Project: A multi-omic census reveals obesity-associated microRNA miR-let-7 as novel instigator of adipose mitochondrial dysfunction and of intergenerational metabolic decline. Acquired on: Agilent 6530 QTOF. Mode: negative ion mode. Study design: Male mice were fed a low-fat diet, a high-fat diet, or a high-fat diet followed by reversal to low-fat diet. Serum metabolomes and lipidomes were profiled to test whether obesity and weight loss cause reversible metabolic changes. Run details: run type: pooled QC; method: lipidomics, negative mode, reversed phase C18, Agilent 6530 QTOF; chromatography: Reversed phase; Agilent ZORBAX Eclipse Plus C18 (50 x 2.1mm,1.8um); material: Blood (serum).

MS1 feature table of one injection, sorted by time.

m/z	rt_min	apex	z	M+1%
288.026	6.61	1.6e3	-	-
772.640	6.61	1.3e3	-	-
363.254	6.61	1.1e3	-	-
704.558	6.61	1.1e3	-	-
313.083	6.62	1.7e3	-	-
253.037	6.62	1.6e3	-	-
723.534	6.62	1.1e3	-	-
844.622	6.63	3.0e3	-	-
401.141	6.63	1.4e3	-	-
240.095	6.63	1.1e3	-	-
155.005	6.64	1.9e3	-	-
449.003	6.64	1.3e3	-	-
914.657	6.65	2.8e3	1	58
309.183	6.65	1.9e3	-	-
269.097	6.65	1.9e3	-	-
297.089	6.65	1.5e3	-	-
890.687	6.65	1.4e3	-	-
797.654	6.65	2.7e3	-	-
942.683	6.65	2.3e3	1	70
1193.684	6.65	1.8e3	-	-
101.009	6.65	1.8e3	-	-
359.004	6.65	1.3e3	-	-
160.065	6.65	1.3e3	-	-
910.661	6.66	2.8e3	1	63
836.636	6.66	2.1e3	1	49
217.126	6.66	1.9e3	-	-
859.667	6.66	1.3e3	-	-
699.520	6.66	1.3e3	-	-
930.654	6.66	1.3e3	-	-
1275.681	6.66	1.1e3	1	66
1117.699	6.67	2.8e3	1	67
804.613	6.67	2.2e3	1	55
1029.679	6.67	1.7e3	1	75
888.665	6.67	1.3e3	-	-
101.023	6.67	1.2e3	-	-
1199.701	6.68	2.0e3	1	56
409.313	6.68	1.4e3	-	-
1111.683	6.68	1.4e3	1	72
321.007	6.69	1.5e3	-	-
219.008	6.69	1.2e3	-	-
466.312	6.69	1.2e3	-	-
335.038	6.70	1.9e3	-	-
968.695	6.70	1.4e3	-	-
650.574	6.70	2.8e3	1	48
626.571	6.70	2.7e3	1	42
422.137	6.70	2.7e3	1	45
305.218	6.70	2.6e3	-	-
269.093	6.70	1.9e3	-	-
353.209	6.71	2.2e3	-	-
884.662	6.71	1.3e3	1	66
868.632	6.71	1.3e3	-	-
818.594	6.71	1.1e3	-	-
831.656	6.72	2.5e3	-	-
873.011	6.72	1.2e3	-	-
475.214	6.72	1.2e3	-	-
138.024	6.72	1.1e3	-	-
908.654	6.73	2.9e3	1	61
940.671	6.73	2.1e3	1	71
936.675	6.73	1.6e3	1	64
151.003	6.73	1.5e3	-	-
430.160	6.73	1.4e3	-	-
914.676	6.73	1.4e3	-	-
884.674	6.73	1.4e3	1	63
889.675	6.73	1.2e3	-	-
855.674	6.74	3.1e3	-	-
862.654	6.74	2.4e3	1	64
421.160	6.74	2.3e3	-	-
886.693	6.74	2.2e3	1	57
968.702	6.74	1.7e3	1	69
297.085	6.74	1.4e3	-	-
197.053	6.75	2.5e3	-	-
195.088	6.75	1.5e3	-	-
840.642	6.75	1.1e3	-	-
666.605	6.76	2.1e3	-	-
729.566	6.76	1.5e3	-	-
640.585	6.76	1.2e3	-	-
202.036	6.76	1.1e3	-	-
724.572	6.77	1.8e3	1	67
195.086	6.77	1.5e3	-	-
646.554	6.77	1.4e3	1	38
610.579	6.78	2.3e3	1	50
197.966	6.78	1.4e3	-	-
769.629	6.78	1.1e3	-	-
454.121	6.80	1.4e3	-	-
816.582	6.80	1.3e3	-	-
441.002	6.80	1.2e3	-	-
790.574	6.80	1.1e3	-	-
423.150	6.80	1.6e3	-	-
667.607	6.80	1.1e3	-	-
812.581	6.81	1.7e3	1	49
311.173	6.81	1.4e3	-	-
638.574	6.82	1.7e3	1	50
780.611	6.82	1.2e3	-	-
397.231	6.82	1.2e3	-	-
447.038	6.83	1.3e3	-	-
155.033	6.83	1.1e3	-	-
248.965	6.84	3.0e3	-	-
396.395	6.84	2.3e3	-	-
337.233	6.84	1.3e3	-	-
856.677	6.84	1.2e3	-	-
269.245	6.84	1.1e3	-	-
477.394	6.84	1.4e3	-	-
623.574	6.85	2.1e3	1	48
138.023	6.85	1.5e3	-	-
353.208	6.86	1.9e3	-	-
253.035	6.86	1.4e3	-	-
423.145	6.86	1.3e3	-	-
297.089	6.86	1.2e3	-	-
695.540	6.88	2.4e3	-	-
696.604	6.88	2.0e3	1	48
401.138	6.88	1.4e3	-	-
113.074	6.89	2.8e3	-	-
171.101	6.89	1.1e3	-	-
696.610	6.89	2.1e3	-	-
337.236	6.89	1.8e3	-	-
225.016	6.89	1.5e3	-	-
297.085	6.89	1.2e3	-	-
956.668	6.90	1.3e3	-	-
581.400	6.90	1.2e3	-	-
113.993	6.91	2.0e3	-	-
362.987	6.91	1.2e3	-	-
580.398	6.93	2.3e3	-	-
906.664	6.93	1.1e3	-	-
352.216	6.94	1.2e3	-	-
1023.694	6.94	1.1e3	1	77
941.690	6.95	2.5e3	-	-
910.660	6.95	2.1e3	1	61
940.649	6.95	1.3e3	-	-
906.673	6.95	1.3e3	1	62
858.663	6.96	1.9e3	-	-
861.692	6.96	1.6e3	-	-
946.658	6.96	1.5e3	1	66
1006.676	6.96	1.3e3	1	72
664.591	6.96	1.1e3	1	58
841.635	6.97	2.1e3	-	-
221.003	6.97	1.5e3	-	-
182.992	6.97	1.1e3	-	-
233.033	6.98	1.8e3	-	-
956.698	6.98	1.5e3	1	49
321.003	6.98	1.4e3	-	-
965.999	6.98	1.3e3	-	-
1006.685	6.98	1.1e3	1	84
901.669	6.98	1.1e3	-	-
1173.761	6.99	2.9e3	1	74
283.040	6.99	1.6e3	-	-
850.653	6.99	1.5e3	-	-
403.008	6.99	1.2e3	-	-
882.662	7.00	1.7e3	1	64
900.690	7.01	2.1e3	-	-
284.272	7.02	1.1e3	-	-
403.010	7.02	1.1e3	-	-
890.670	7.03	3.0e3	1	67
884.664	7.03	1.2e3	-	-
867.652	7.04	1.3e3	-	-
754.578	7.04	1.7e3	1	67
423.150	7.04	1.2e3	-	-
155.005	7.05	2.1e3	-	-
927.673	7.05	1.2e3	-	-
812.667	7.06	2.1e3	1	54
884.578	7.07	1.7e3	-	-
253.039	7.07	1.2e3	-	-
844.960	7.07	1.1e3	-	-
319.234	7.07	1.1e3	-	-
721.547	7.08	1.8e3	-	-
873.022	7.08	1.2e3	-	-
233.037	7.08	1.1e3	-	-
283.036	7.09	2.2e3	-	-
757.595	7.09	2.1e3	-	-
768.600	7.09	1.1e3	-	-
860.582	7.09	2.2e3	1	48
181.073	7.10	1.4e3	-	-
159.081	7.10	1.3e3	-	-
716.598	7.10	1.3e3	-	-
409.407	7.10	1.3e3	-	-
353.207	7.11	2.0e3	-	-
887.607	7.11	1.3e3	-	-
269.250	7.11	1.2e3	-	-
113.075	7.12	2.5e3	-	-
794.614	7.12	1.6e3	1	57
828.605	7.13	1.4e3	-	-
886.596	7.13	2.4e3	-	-
880.667	7.13	1.4e3	-	-
684.613	7.14	1.5e3	1	62
944.606	7.14	1.3e3	-	-
423.143	7.15	1.4e3	-	-
321.005	7.15	1.4e3	-	-
1026.593	7.15	1.3e3	1	50
155.032	7.15	1.2e3	-	-
624.593	7.15	1.1e3	-	-
690.593	7.15	1.1e3	-	-
863.597	7.16	2.2e3	1	42
202.041	7.16	1.2e3	-	-
253.037	7.16	1.2e3	-	-
706.563	7.17	2.8e3	1	55
592.569	7.18	2.5e3	1	48
403.005	7.18	1.2e3	-	-
174.006	7.18	1.9e3	-	-
983.010	7.19	1.7e3	-	-
485.009	7.19	1.1e3	-	-
900.675	7.19	1.1e3	-	-
669.008	7.20	1.4e3	-	-
1197.755	7.22	1.4e3	-	-
225.016	7.22	1.3e3	-	-
572.435	7.23	1.6e3	1	48
321.009	7.23	1.3e3	-	-
447.037	7.23	1.2e3	-	-
710.629	7.23	1.9e3	-	-
403.011	7.23	1.3e3	-	-
417.039	7.23	1.2e3	-	-
806.604	7.24	2.7e3	1	54
482.154	7.24	1.1e3	-	-
155.033	7.25	1.1e3	-	-
305.220	7.26	2.4e3	-	-
682.596	7.26	2.2e3	-	-
375.185	7.26	1.3e3	-	-
618.584	7.27	3.0e3	-	-
297.087	7.27	1.4e3	-	-
423.146	7.27	1.2e3	-	-
365.031	7.27	1.1e3	-	-
619.586	7.28	2.0e3	-	-
160.063	7.28	1.1e3	-	-
1037.710	7.28	2.0e3	1	57
223.144	7.28	1.9e3	-	-
217.126	7.29	2.4e3	-	-
101.023	7.29	1.4e3	-	-
970.706	7.29	1.3e3	1	54
664.591	7.29	1.1e3	-	-
134.049	7.29	1.1e3	-	-
956.700	7.30	3.0e3	-	-
957.688	7.30	1.4e3	-	-
916.708	7.30	1.2e3	-	-
698.623	7.30	1.1e3	-	-
1119.717	7.30	1.1e3	1	71
886.698	7.31	2.3e3	1	59
888.707	7.31	1.5e3	-	-
221.001	7.31	1.3e3	-	-
203.032	7.32	1.8e3	-	-
697.547	7.32	1.6e3	-	-
421.160	7.33	2.1e3	-	-
376.103	7.33	2.1e3	-	-
389.294	7.33	2.0e3	1	24
864.664	7.33	1.9e3	1	61
159.081	7.33	1.4e3	-	-
269.249	7.33	1.3e3	-	-
352.217	7.33	1.2e3	-	-
447.040	7.33	1.2e3	-	-
942.687	7.34	1.4e3	-	-
970.716	7.34	1.2e3	-	-
861.674	7.34	1.1e3	-	-
197.967	7.35	1.7e3	-	-
118.974	7.35	1.2e3	-	-
441.002	7.35	1.2e3	-	-
305.220	7.36	2.3e3	-	-
101.006	7.38	2.2e3	-	-
827.681	7.38	1.7e3	-	-
234.981	7.38	1.1e3	-	-
240.103	7.38	1.1e3	-	-
737.595	7.38	1.3e3	1	71
376.106	7.39	2.4e3	-	-
701.027	7.39	1.1e3	-	-
181.074	7.40	1.5e3	-	-
280.984	7.40	1.2e3	-	-
826.676	7.41	2.8e3	-	-
223.140	7.41	1.9e3	-	-
225.021	7.41	1.5e3	-	-
482.152	7.41	1.1e3	-	-
113.074	7.42	2.4e3	-	-
305.217	7.42	2.3e3	1	20
130.948	7.42	1.5e3	-	-
526.991	7.42	1.2e3	-	-
423.141	7.42	1.3e3	-	-
417.041	7.42	1.2e3	-	-
233.035	7.42	1.2e3	-	-
657.567	7.43	1.7e3	1	30
321.005	7.43	1.7e3	-	-
221.002	7.43	1.6e3	-	-
454.121	7.43	1.2e3	-	-
708.611	7.46	2.0e3	-	-
233.032	7.46	1.5e3	-	-
798.600	7.46	1.5e3	-	-
754.630	7.47	1.3e3	-	-
728.638	7.47	2.5e3	1	44
221.008	7.47	1.4e3	-	-
677.585	7.47	1.4e3	-	-
684.615	7.47	1.3e3	-	-
644.590	7.49	2.4e3	1	49
723.572	7.49	1.9e3	-	-
840.613	7.49	1.1e3	1	61
707.599	7.50	2.7e3	-	-
352.216	7.50	1.3e3	-	-
682.585	7.51	2.7e3	1	44
311.172	7.52	1.3e3	-	-
523.004	7.52	1.1e3	-	-
375.182	7.52	1.1e3	-	-
280.983	7.52	1.5e3	-	-
720.580	7.53	1.6e3	1	46
651.607	7.53	1.3e3	-	-
146.975	7.53	1.2e3	-	-
784.664	7.53	1.2e3	-	-
670.591	7.53	1.1e3	-	-
728.627	7.54	2.9e3	-	-
376.104	7.54	1.8e3	-	-
723.587	7.54	1.6e3	-	-
155.030	7.54	1.2e3	-	-
297.090	7.54	1.2e3	-	-
223.144	7.55	1.9e3	-	-
824.611	7.55	1.9e3	1	72
703.604	7.55	1.5e3	-	-
335.038	7.55	1.5e3	-	-
606.584	7.55	1.4e3	1	59
340.128	7.55	1.3e3	-	-
710.632	7.55	1.2e3	1	68
233.036	7.55	1.2e3	-	-
696.625	7.55	1.2e3	-	-
449.004	7.56	1.8e3	-	-
195.089	7.56	1.1e3	-	-
754.653	7.57	2.3e3	1	46
669.592	7.57	2.2e3	-	-
155.006	7.57	1.9e3	-	-
670.580	7.57	1.7e3	-	-
726.654	7.57	2.6e3	-	-
423.423	7.57	2.0e3	-	-
352.215	7.57	1.3e3	-	-
873.023	7.57	1.1e3	-	-
489.285	7.60	1.8e3	-	-
337.232	7.60	1.5e3	-	-
195.086	7.60	1.2e3	-	-
808.631	7.61	1.7e3	1	64
202.032	7.61	1.2e3	-	-
857.691	7.61	1.1e3	-	-
746.598	7.62	1.7e3	-	-
695.606	7.62	1.7e3	-	-
269.093	7.62	1.6e3	-	-
632.600	7.62	1.4e3	-	-
892.685	7.62	1.8e3	1	61
746.591	7.62	1.3e3	-	-
856.688	7.63	1.9e3	-	-
138.024	7.64	1.5e3	-	-
869.661	7.64	1.3e3	-	-
297.085	7.64	1.3e3	-	-
747.592	7.64	1.1e3	-	-
984.742	7.65	2.8e3	-	-
397.229	7.65	1.4e3	-	-
139.012	7.65	1.1e3	-	-
113.074	7.66	2.4e3	-	-
930.726	7.66	2.1e3	1	69
956.979	7.66	1.6e3	-	-
382.016	7.66	1.6e3	-	-
335.040	7.66	1.3e3	-	-
335.035	7.67	1.3e3	-	-
985.745	7.67	1.9e3	-	-
233.035	7.67	1.1e3	-	-
417.040	7.68	1.3e3	-	-
365.036	7.68	1.3e3	-	-
376.106	7.69	1.7e3	-	-
531.004	7.69	1.3e3	-	-
98.944	7.69	1.1e3	-	-
960.742	7.70	2.0e3	1	80
423.146	7.71	1.4e3	-	-
203.032	7.71	1.3e3	-	-
146.972	7.71	1.1e3	-	-
223.145	7.71	1.9e3	-	-
159.081	7.71	1.6e3	-	-
202.035	7.71	1.4e3	-	-
337.232	7.71	1.3e3	-	-
352.215	7.71	1.2e3	-	-
155.005	7.72	2.3e3	-	-
181.073	7.73	1.2e3	-	-
160.063	7.73	1.1e3	-	-
822.646	7.74	1.6e3	1	45
382.014	7.74	1.6e3	-	-
444.987	7.74	1.6e3	-	-
746.623	7.74	1.2e3	-	-
796.634	7.75	1.4e3	1	62
134.050	7.75	1.3e3	-	-
280.983	7.76	1.5e3	-	-
325.187	7.76	1.2e3	-	-
744.631	7.76	1.8e3	-	-
225.021	7.76	1.2e3	-	-
277.188	7.77	2.0e3	-	-
283.037	7.78	2.0e3	-	-
288.021	7.78	1.2e3	-	-
1010.757	7.79	2.0e3	-	-
745.630	7.79	1.4e3	-	-
321.009	7.80	1.8e3	-	-
718.615	7.80	1.4e3	-	-
269.251	7.80	1.4e3	-	-
772.662	7.80	1.1e3	1	59
715.625	7.81	2.5e3	1	62
217.126	7.81	2.3e3	-	-
668.609	7.81	2.0e3	1	49
337.235	7.81	1.8e3	-	-
203.033	7.81	1.4e3	-	-
352.217	7.81	1.2e3	-	-
742.651	7.81	1.7e3	-	-
311.172	7.81	1.6e3	-	-
241.220	7.81	1.2e3	-	-
986.758	7.82	2.3e3	1	80
239.002	7.82	1.2e3	-	-
305.220	7.83	2.8e3	-	-
